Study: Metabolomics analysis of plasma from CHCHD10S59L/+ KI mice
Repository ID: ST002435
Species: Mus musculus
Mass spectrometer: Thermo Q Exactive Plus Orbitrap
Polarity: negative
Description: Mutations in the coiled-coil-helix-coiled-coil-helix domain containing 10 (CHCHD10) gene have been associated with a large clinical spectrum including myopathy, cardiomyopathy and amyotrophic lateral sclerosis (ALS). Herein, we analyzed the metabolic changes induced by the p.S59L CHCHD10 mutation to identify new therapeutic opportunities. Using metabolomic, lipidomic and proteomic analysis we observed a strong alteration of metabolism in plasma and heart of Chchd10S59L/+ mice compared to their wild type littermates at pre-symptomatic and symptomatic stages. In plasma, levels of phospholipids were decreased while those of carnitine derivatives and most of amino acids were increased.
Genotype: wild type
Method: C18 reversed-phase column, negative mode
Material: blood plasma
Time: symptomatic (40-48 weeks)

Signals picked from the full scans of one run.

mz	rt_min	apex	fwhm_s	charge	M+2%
372.193	8.81	3.6e5	4	1	-
315.107	8.81	1.9e5	4	-	-
101.060	8.81	3.6e5	8	-	-
313.152	8.81	5.1e5	5	1	-
265.031	8.81	3.3e5	7	1	-
247.008	8.81	2.7e5	5	-	-
232.023	8.81	2.3e5	3	-	-
319.984	8.81	2.2e5	6	-	-
258.146	8.82	2.5e5	5	-	-
313.081	8.83	4.6e5	3	1	-
188.035	8.83	3.3e5	8	-	-
116.049	8.83	5.3e5	8	-	-
118.926	8.84	3.1e5	2	-	-
273.008	8.84	8.0e5	7	1	-
274.070	8.84	4.7e5	4	1	-
164.071	8.84	2.1e5	3	-	-
124.006	8.85	4.3e5	6	-	-
252.085	8.85	2.0e5	4	-	-
278.071	8.85	3.3e5	4	1	-
269.102	8.85	2.2e5	5	-	-
427.219	8.86	1.9e5	4	1	-
244.119	8.87	3.5e5	5	-	-
255.088	8.87	2.1e5	7	-	-
114.933	8.87	5.5e5	6	-	-
211.097	8.87	2.2e5	7	-	-
456.201	8.88	1.1e6	4	1	5
118.926	8.88	3.3e5	2	-	-
474.212	8.88	2.2e5	4	-	-
310.134	8.88	5.4e5	4	-	-
227.092	8.88	4.8e5	10	1	-
311.137	8.88	3.8e5	3	-	-
160.040	8.88	2.8e5	4	-	-
278.107	8.89	4.6e5	4	-	-
112.084	8.89	2.8e5	5	-	-
318.005	8.90	9.0e5	6	1	-
391.136	8.90	8.8e5	4	-	-
211.038	8.90	6.1e5	6	-	-
207.066	8.90	5.3e5	6	1	-
304.026	8.90	4.3e5	6	-	-
385.118	8.90	3.9e5	4	1	-
290.010	8.90	2.7e5	6	-	-
369.154	8.90	1.2e6	4	-	-
413.118	8.90	3.0e5	4	-	-
325.022	8.90	5.7e5	6	1	-
400.083	8.90	3.8e5	4	1	-
129.091	8.91	4.5e5	5	-	-
294.989	8.91	2.7e5	5	1	-
349.144	8.91	2.0e5	3	-	-
407.100	8.91	2.6e5	4	-	-
370.157	8.91	2.0e5	4	-	-
331.039	8.92	4.0e5	7	1	-
109.065	8.92	3.0e5	6	1	-
253.023	8.92	2.8e5	6	-	-
243.124	8.92	2.3e5	7	-	-
275.008	8.92	2.1e5	5	-	-
242.140	8.92	1.1e6	4	1	-
381.107	8.92	5.6e5	3	1	-
117.918	8.92	4.3e5	3	-	-
240.085	8.92	4.3e5	4	1	-
118.926	8.92	3.4e5	3	-	-
193.086	8.92	3.3e5	3	-	-
385.992	8.92	2.1e5	6	-	-
223.097	8.94	2.7e5	5	-	-
201.076	8.94	2.0e5	7	-	-
210.077	8.95	1.9e5	3	-	-
274.070	8.95	4.6e5	3	1	-
270.135	8.96	2.9e5	5	-	-
87.007	8.97	3.9e5	1	-	-
299.114	8.97	1.9e5	6	-	-
529.264	8.97	4.5e5	3	1	-
205.087	8.97	2.2e5	3	-	-
229.108	8.98	8.4e5	4	-	-
394.110	8.98	1.9e5	5	-	-
252.086	8.98	3.0e5	3	-	-
217.108	8.99	8.8e5	4	-	-
225.074	9.01	2.9e5	5	-	-
199.097	9.01	2.9e5	5	-	-
294.096	9.01	5.4e5	5	-	-
376.163	9.01	2.8e5	7	1	-
118.926	9.02	2.9e5	1	-	-
522.212	9.02	2.0e5	3	-	-
190.020	9.02	3.6e5	3	-	-
327.019	9.03	2.0e5	2	-	-
325.989	9.03	1.2e6	2	1	-
249.958	9.03	9.3e5	4	-	-
115.075	9.03	4.1e5	13	-	-
297.979	9.03	3.7e5	3	-	-
239.929	9.03	3.7e5	3	-	-
221.955	9.03	2.9e5	3	-	-
265.049	9.03	5.5e5	2	1	-
223.181	9.03	4.5e5	56	-	-
257.005	9.03	4.0e5	3	1	-
311.958	9.03	3.2e5	3	1	-
324.992	9.03	2.1e5	4	-	-
318.975	9.04	4.3e5	4	-	-
283.963	9.04	2.0e5	3	-	-
242.140	9.04	6.9e5	4	1	-
272.151	9.05	5.5e5	3	1	-
118.926	9.06	3.1e5	2	-	-
273.075	9.06	2.6e5	3	-	-
257.093	9.07	6.6e5	3	1	-
392.158	9.07	2.3e5	6	1	-
333.019	9.07	2.2e5	5	-	-
101.060	9.07	4.0e5	7	-	-
198.046	9.07	2.8e5	6	-	-
174.055	9.08	1.1e6	3	1	-
190.050	9.08	9.5e5	3	-	-
218.046	9.08	4.1e5	3	1	-
240.028	9.08	3.9e5	3	-	-
282.146	9.08	2.1e5	3	-	-
281.101	9.09	4.9e5	4	-	-
265.031	9.09	4.2e5	6	-	-
327.002	9.09	2.8e5	5	-	-
130.065	9.09	2.3e5	3	-	-
254.995	9.09	4.7e5	6	-	-
259.014	9.10	6.9e5	6	-	-
445.078	9.10	2.9e5	4	1	-
124.006	9.10	2.3e5	6	-	-
275.104	9.10	3.0e5	3	-	-
127.075	9.11	7.7e5	5	1	-
239.054	9.11	2.1e5	5	-	-
151.039	9.11	2.0e5	4	-	-
512.227	9.11	1.9e5	5	1	-
159.102	9.13	4.6e5	7	1	-
194.045	9.13	3.7e5	5	1	-
230.140	9.13	2.4e5	5	-	-
218.082	9.13	7.8e5	4	-	-
468.201	9.13	3.8e5	4	-	-
145.086	9.13	2.1e5	4	-	-
377.209	9.14	2.0e5	3	1	-
241.119	9.15	8.0e5	3	1	-
273.008	9.15	3.1e5	7	1	-
373.177	9.15	2.3e5	3	1	-
231.124	9.15	2.0e5	5	-	-
347.136	9.16	9.8e5	3	1	-
440.223	9.17	2.1e5	3	1	-
369.117	9.17	2.0e5	4	-	-
198.113	9.17	6.5e5	3	1	-
118.926	9.18	3.0e5	2	-	-
371.219	9.18	3.5e5	6	1	-
416.220	9.19	2.6e5	3	1	-
272.055	9.19	1.0e6	3	1	-
160.076	9.19	6.2e5	3	1	-
212.129	9.19	2.5e5	3	-	-
283.167	9.20	6.0e5	3	1	-
114.933	9.21	5.7e5	18	-	-
228.124	9.21	6.4e5	4	1	-
322.128	9.21	2.2e5	3	-	-
581.338	9.22	5.1e5	3	1	10
627.344	9.22	3.9e5	3	1	-
210.077	9.22	3.7e5	3	-	-
210.150	9.22	2.3e5	3	-	-
357.204	9.24	3.8e5	6	1	-
173.925	9.24	2.3e5	36	-	-
118.926	9.24	3.8e5	2	-	-
201.113	9.25	5.9e5	5	-	-
229.108	9.25	4.7e5	5	1	-
533.372	9.25	2.5e5	3	1	-
197.081	9.25	3.0e5	3	1	-
198.149	9.26	4.2e5	3	1	-
223.097	9.26	2.7e5	3	-	-
242.140	9.26	6.9e5	4	1	-
289.039	9.26	2.7e5	6	1	-
257.103	9.27	8.7e5	4	1	-
183.004	9.28	2.0e5	3	-	-
227.092	9.28	7.8e5	4	1	-
229.119	9.30	4.1e5	4	1	-
251.102	9.30	2.7e5	4	-	-
261.135	9.30	4.1e5	7	-	-
245.103	9.31	5.0e5	4	1	-
475.293	9.31	2.7e5	3	1	-
307.134	9.31	2.1e5	3	-	-
130.086	9.32	2.3e5	15	-	-
245.151	9.33	4.2e5	4	1	-
238.072	9.35	8.8e5	4	-	-
263.091	9.35	8.3e5	4	1	-
159.102	9.35	2.7e5	4	-	-
404.256	9.37	4.4e5	4	1	-
214.145	9.37	1.2e6	4	1	-
308.112	9.37	3.0e5	3	-	-
485.107	9.37	2.1e5	3	1	-
121.028	9.37	4.8e5	1	-	-
118.926	9.38	3.5e5	3	-	-
117.918	9.38	5.0e5	30	-	-
254.067	9.38	2.3e5	3	-	-
298.130	9.39	9.6e5	4	1	-
286.166	9.39	4.7e5	4	-	-
239.090	9.39	3.2e5	5	-	-
121.028	9.40	4.6e5	12	-	-
118.926	9.40	3.1e5	2	-	-
481.279	9.41	2.2e5	3	1	-
171.102	9.43	2.8e5	5	-	-
306.102	9.43	1.9e5	5	1	-
283.119	9.43	6.9e5	4	1	-
257.101	9.43	5.5e5	4	1	-
438.135	9.43	5.0e5	4	1	-
157.086	9.44	4.5e5	6	-	-
285.182	9.45	7.7e5	3	1	-
146.960	9.45	4.8e5	49	-	-
118.926	9.45	3.5e5	2	-	-
